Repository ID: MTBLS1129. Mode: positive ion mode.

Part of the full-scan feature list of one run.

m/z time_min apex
415.740 10.61 5.2e3
720.552 10.61 2.5e4
575.499 10.61 2.5e4
380.269 10.61 2.4e4
364.256 10.61 2.0e4
378.758 10.61 1.8e4
377.743 10.61 1.6e4
477.752 10.61 1.6e4
299.888 10.61 1.5e4
143.980 10.61 1.2e4
385.280 10.61 1.2e4
331.842 10.61 1.2e4
472.728 10.61 1.2e4
868.532 10.61 1.1e4
437.778 10.61 9.8e3
421.227 10.61 8.8e3
423.771 10.61 8.6e3
502.496 10.61 7.8e3
364.750 10.61 7.6e3
369.743 10.61 7.4e3
247.894 10.62 3.1e4
100.957 10.62 2.2e4
379.755 10.62 8.6e3
173.929 10.62 7.6e3
223.987 10.62 7.3e3
406.737 10.62 6.8e3
480.726 10.62 5.6e3
466.220 10.62 5.2e3
407.757 10.62 2.0e4
124.957 10.62 1.9e4
953.420 10.62 1.4e4
303.884 10.62 1.0e4
481.232 10.62 8.8e3
167.986 10.62 8.6e3
526.307 10.62 7.8e3
108.961 10.62 6.8e3
132.902 10.62 4.5e3
163.990 10.63 2.0e4
945.399 10.63 1.6e4
99.513 10.63 9.2e3
243.922 10.63 6.3e3
917.371 10.63 5.8e3
284.920 10.63 5.4e3
177.956 10.63 5.1e3
174.954 10.63 2.7e4
90.507 10.63 2.5e4
369.349 10.63 2.1e4
247.167 10.63 1.9e4
133.926 10.63 1.3e4
182.961 10.63 1.3e4
238.943 10.63 1.2e4
197.916 10.63 1.2e4
186.956 10.63 1.1e4
91.505 10.63 1.1e4
237.862 10.63 8.4e3
266.935 10.63 6.7e3
261.888 10.63 6.6e3
117.960 10.63 6.6e3
293.855 10.63 5.1e3
213.889 10.63 4.9e3
225.911 10.64 3.1e4
131.930 10.64 3.1e4
241.884 10.64 2.5e4
115.963 10.64 1.9e4
118.066 10.64 1.5e4
126.969 10.64 1.2e4
163.097 10.64 1.1e4
156.984 10.64 8.9e3
148.087 10.64 7.8e3
243.919 10.64 6.5e3
201.975 10.64 6.0e3
189.115 10.64 5.4e3
204.889 10.64 5.2e3
209.939 10.64 5.1e3
259.892 10.64 4.8e3
166.098 10.64 4.6e3
81.521 10.64 3.2e4
278.891 10.64 1.2e4
165.113 10.64 9.9e3
149.082 10.64 6.8e3
245.917 10.64 5.9e3
262.915 10.64 5.4e3
296.859 10.64 4.5e3
125.082 10.65 1.3e4
114.965 10.66 1.1e4
68.994 10.66 1.1e4
111.983 10.66 2.0e4
149.956 10.66 9.4e3
127.966 10.66 7.4e3
265.903 10.66 6.0e3
136.463 10.66 5.6e3
100.511 10.66 4.1e3
123.040 10.67 1.9e4
169.977 10.67 3.1e4
118.065 10.67 1.4e4
176.970 10.67 9.2e3
73.532 10.67 5.3e3
56.966 10.67 5.1e3
271.916 10.68 2.4e4
61.008 10.68 1.0e4
156.041 10.68 7.7e3
89.941 10.68 6.4e3
189.960 10.68 5.7e3
167.549 10.68 4.8e3
275.888 10.68 1.9e4
325.871 10.68 4.9e3
112.956 10.69 3.1e4
392.814 10.69 1.4e4
82.014 10.69 9.0e3
237.907 10.69 7.6e3
257.975 10.69 4.9e3
236.939 10.69 1.1e4
260.925 10.70 2.5e4
167.013 10.70 2.2e4
232.927 10.70 1.4e4
297.872 10.71 1.1e4
272.933 10.71 9.0e3
148.976 10.71 7.5e3
237.910 10.71 7.3e3
165.047 10.72 5.8e3
256.954 10.72 4.1e3
168.024 10.73 4.8e3
160.987 10.73 6.6e3
199.188 10.74 5.2e3
226.955 10.74 4.3e3
171.992 10.75 1.7e4
218.148 10.75 5.1e3
261.898 10.76 5.9e3
185.115 10.76 5.5e3
115.966 10.77 6.7e3
236.942 10.78 9.8e3
302.929 10.78 7.9e3
272.933 10.79 5.5e3
146.979 10.80 1.2e4
236.939 10.81 1.0e4
218.974 10.82 1.5e4
210.934 10.83 4.2e3
98.513 10.83 8.4e3
260.925 10.84 1.1e4
277.870 10.84 4.2e3
307.904 10.85 5.9e3
261.898 10.85 6.5e3
259.895 10.86 9.2e3
202.997 10.86 4.3e3
258.887 10.86 1.3e4
318.899 10.86 1.0e4
111.971 10.87 1.4e4
199.976 10.88 4.8e3
166.470 10.88 4.8e3
252.971 10.88 4.0e3
248.900 10.89 6.8e3
336.908 10.89 5.1e3
276.895 10.90 1.1e4
111.975 10.90 1.5e4
323.879 10.90 5.4e3
234.946 10.91 9.1e3
334.871 10.93 7.2e3
261.895 10.93 6.0e3
252.968 10.93 4.1e3
231.901 10.93 4.1e3
72.937 10.94 4.6e3
260.922 10.95 6.9e3
295.881 10.95 4.6e3
129.067 10.95 5.6e3
277.863 10.95 5.5e3
287.888 10.96 2.4e4
129.952 10.97 8.3e3
246.861 10.97 4.4e3
145.956 10.97 5.9e3
260.925 10.98 6.4e3
193.931 10.98 4.2e3
259.892 10.99 1.1e4
88.951 11.00 2.7e4
198.939 11.00 1.8e4
273.951 11.00 1.5e4
131.084 11.00 1.3e4
498.800 11.00 1.3e4
77.037 11.00 1.2e4
350.831 11.00 9.3e3
231.906 11.00 8.8e3
220.869 11.00 8.5e3
495.794 11.00 4.2e3
142.082 11.01 1.5e4
200.995 11.01 1.3e4
236.939 11.01 9.6e3
236.070 11.01 1.8e4
260.922 11.01 6.1e3
323.876 11.02 5.3e3
261.898 11.04 5.9e3
236.942 11.04 8.9e3
259.892 11.06 8.7e3
305.900 11.07 5.8e3
111.968 11.07 1.2e4
323.881 11.08 5.0e3
295.873 11.08 4.5e3
97.968 11.10 1.9e4
247.891 11.11 4.7e3
232.927 11.11 4.7e3
236.073 11.12 2.4e4
231.904 11.12 4.0e3
